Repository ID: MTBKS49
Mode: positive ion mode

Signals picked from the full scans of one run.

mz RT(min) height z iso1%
788.765 0.74 6.5e1 - -
523.826 0.74 6.5e1 - -
402.887 0.74 6.4e1 - -
639.799 0.74 6.3e1 - -
812.742 0.74 6.2e1 1 77
805.755 0.74 6.1e1 - -
647.796 0.74 5.8e1 - -
616.814 0.74 5.5e1 - -
878.722 0.74 5.4e1 - -
655.293 0.74 5.4e1 - -
332.893 0.74 5.3e1 - -
152.038 0.74 5.2e1 - -
954.694 0.74 4.7e1 - -
799.746 0.74 4.6e1 - -
1002.685 0.74 4.5e1 - -
564.819 0.74 4.4e1 - -
110.262 0.74 1.5e2 - -
662.788 0.74 1.4e2 - -
430.858 0.74 1.4e2 - -
110.317 0.74 1.4e2 - -
674.794 0.74 1.3e2 1 65
348.868 0.74 1.3e2 - -
560.830 0.74 1.3e2 - -
705.778 0.74 1.2e2 - -
653.781 0.74 1.1e2 2 48
711.776 0.74 1.0e2 - -
645.797 0.74 9.8e1 - -
775.751 0.74 9.7e1 2 57
580.815 0.74 9.6e1 - -
532.828 0.74 9.2e1 - -
648.785 0.74 8.9e1 - -
776.759 0.74 8.9e1 1 75
827.742 0.74 8.7e1 - -
802.751 0.74 8.3e1 - -
818.749 0.74 8.2e1 - -
762.763 0.74 8.1e1 - -
769.760 0.74 8.0e1 - -
767.767 0.74 7.6e1 - -
698.775 0.74 7.3e1 - -
804.752 0.74 7.3e1 - -
614.811 0.74 6.9e1 - -
811.748 0.74 6.5e1 - -
723.768 0.74 6.4e1 - -
842.739 0.74 6.3e1 - -
665.786 0.74 6.0e1 - -
170.068 0.74 5.8e1 - -
817.760 0.74 5.8e1 - -
884.711 0.74 5.7e1 - -
801.748 0.74 5.7e1 - -
824.746 0.74 5.7e1 - -
877.730 0.74 5.3e1 - -
597.294 0.74 5.2e1 - -
958.695 0.74 5.2e1 - -
882.719 0.74 5.1e1 - -
870.724 0.74 4.8e1 - -
936.709 0.74 4.4e1 - -
848.727 0.75 1.2e2 1 61
129.141 0.75 8.4e1 - -
145.019 0.75 7.6e1 - -
126.993 0.75 7.2e1 - -
826.732 0.75 7.0e1 - -
746.769 0.75 6.7e1 - -
797.742 0.75 6.4e1 - -
428.891 0.75 6.1e1 - -
524.830 0.75 6.0e1 - -
962.698 0.75 5.9e1 - -
229.894 0.75 5.8e1 - -
918.705 0.75 5.5e1 - -
682.784 0.75 5.4e1 - -
663.282 0.75 4.7e1 - -
202.971 0.76 9.5e1 - -
562.815 0.76 8.7e1 - -
854.638 0.79 1.2e2 - -
340.839 0.80 1.4e2 - -
212.843 0.80 1.3e2 - -
960.577 0.80 1.2e2 - -
956.590 0.80 1.2e2 - -
1016.556 0.80 1.1e2 - -
976.565 0.80 1.0e2 - -
874.624 0.80 7.0e1 - -
1347.433 0.80 6.8e1 - -
1086.525 0.80 8.9e1 - -
1095.529 0.80 7.6e1 - -
1069.536 0.80 7.1e1 - -
1233.473 0.80 6.8e1 - -
1155.502 0.80 6.6e1 - -
222.030 0.81 1.0e2 - -
1057.535 0.81 8.8e1 - -
1097.523 0.81 7.6e1 - -
1297.426 0.81 7.5e1 - -
1159.501 0.81 7.4e1 - -
1209.487 0.81 6.6e1 - -
610.706 0.82 1.1e2 - -
972.560 0.82 1.0e2 - -
1115.508 0.82 1.0e2 - -
1059.547 0.82 8.6e1 - -
893.603 0.83 1.3e2 - -
693.681 0.83 1.3e2 - -
830.595 0.83 1.2e2 - -
527.747 0.83 1.0e2 - -
